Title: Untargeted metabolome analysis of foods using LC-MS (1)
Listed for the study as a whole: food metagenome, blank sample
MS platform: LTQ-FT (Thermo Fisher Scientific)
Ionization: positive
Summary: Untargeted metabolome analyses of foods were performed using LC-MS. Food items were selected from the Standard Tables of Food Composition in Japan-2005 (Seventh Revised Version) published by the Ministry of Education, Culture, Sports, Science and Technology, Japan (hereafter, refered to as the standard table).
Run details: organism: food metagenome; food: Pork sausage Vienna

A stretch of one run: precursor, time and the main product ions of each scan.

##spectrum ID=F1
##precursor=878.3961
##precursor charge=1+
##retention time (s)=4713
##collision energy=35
# Mass, rel. int.
480.6595, 69
497.2972, 33
515.4614, 13
542.4794, 100
592.3654, 19
593.3425, 54
640.6136, 55
645.5009, 17
679.4199, 39
726.1484, 51
775.0793, 63
801.8099, 39
850.8839, 16
859.5372, 18
860.2181, 7
869.5981, 35

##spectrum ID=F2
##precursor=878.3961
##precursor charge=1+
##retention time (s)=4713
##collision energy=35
# Mass, rel. int.
478.5728, 11
593.2398, 34
594.4982, 77
595.3226, 35
608.7623, 38
635.4666, 100
747.5696, 40
783.8714, 28
791.9300, 59
818.9457, 25
828.3786, 39
842.1636, 6
861.8398, 60

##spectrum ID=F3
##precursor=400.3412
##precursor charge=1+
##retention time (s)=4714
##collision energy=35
# Mass, rel. int.
239.0323, 27
287.2552, 8
341.3271, 100

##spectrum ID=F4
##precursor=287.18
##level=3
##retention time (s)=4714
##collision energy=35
# Mass, rel. int.
200.9725, 39
202.1317, 100

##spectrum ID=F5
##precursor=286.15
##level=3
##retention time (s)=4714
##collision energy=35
# Mass, rel. int.
90.8231, 15
201.0297, 100

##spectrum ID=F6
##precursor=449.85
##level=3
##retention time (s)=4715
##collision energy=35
# Mass, rel. int.
213.0966, 68
287.2338, 45
298.3451, 28
299.4312, 13
305.1125, 89
306.3280, 92
307.5778, 100
316.5203, 96
333.2560, 15
445.2586, 29

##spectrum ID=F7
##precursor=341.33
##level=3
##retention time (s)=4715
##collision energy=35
# Mass, rel. int.
165.0359, 3
238.9881, 100
239.7079, 4
257.2946, 2

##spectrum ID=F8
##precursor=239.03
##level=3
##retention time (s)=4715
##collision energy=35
# Mass, rel. int.
59.5723, 32
77.6397, 92
95.0532, 100
151.0761, 93
175.5206, 23

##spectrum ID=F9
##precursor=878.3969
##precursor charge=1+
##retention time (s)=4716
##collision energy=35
# Mass, rel. int.
308.8685, 10
441.3400, 13
495.5768, 25
549.0221, 7
563.3514, 21
576.3486, 11
578.4910, 18
592.4263, 45
593.1655, 19
595.1694, 9
645.6518, 33
657.2744, 28
676.5328, 24
688.7829, 65
738.0814, 13
742.5198, 13
764.0993, 22
840.6334, 24
846.2975, 8
859.5968, 51
860.4740, 100
861.6205, 19

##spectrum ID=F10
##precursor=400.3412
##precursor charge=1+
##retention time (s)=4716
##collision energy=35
# Mass, rel. int.
239.0995, 31
257.2545, 2
286.2205, 3
287.2050, 4
341.2983, 100

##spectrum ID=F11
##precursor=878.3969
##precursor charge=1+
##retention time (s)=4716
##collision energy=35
# Mass, rel. int.
512.1097, 33
551.9568, 54
593.3378, 79
594.1613, 47
611.3521, 51
635.3697, 24
704.2971, 33
718.5273, 53
736.7164, 100
797.1916, 50

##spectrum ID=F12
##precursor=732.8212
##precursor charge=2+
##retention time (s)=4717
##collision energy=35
# Mass, rel. int.
590.2387, 100
590.8897, 25
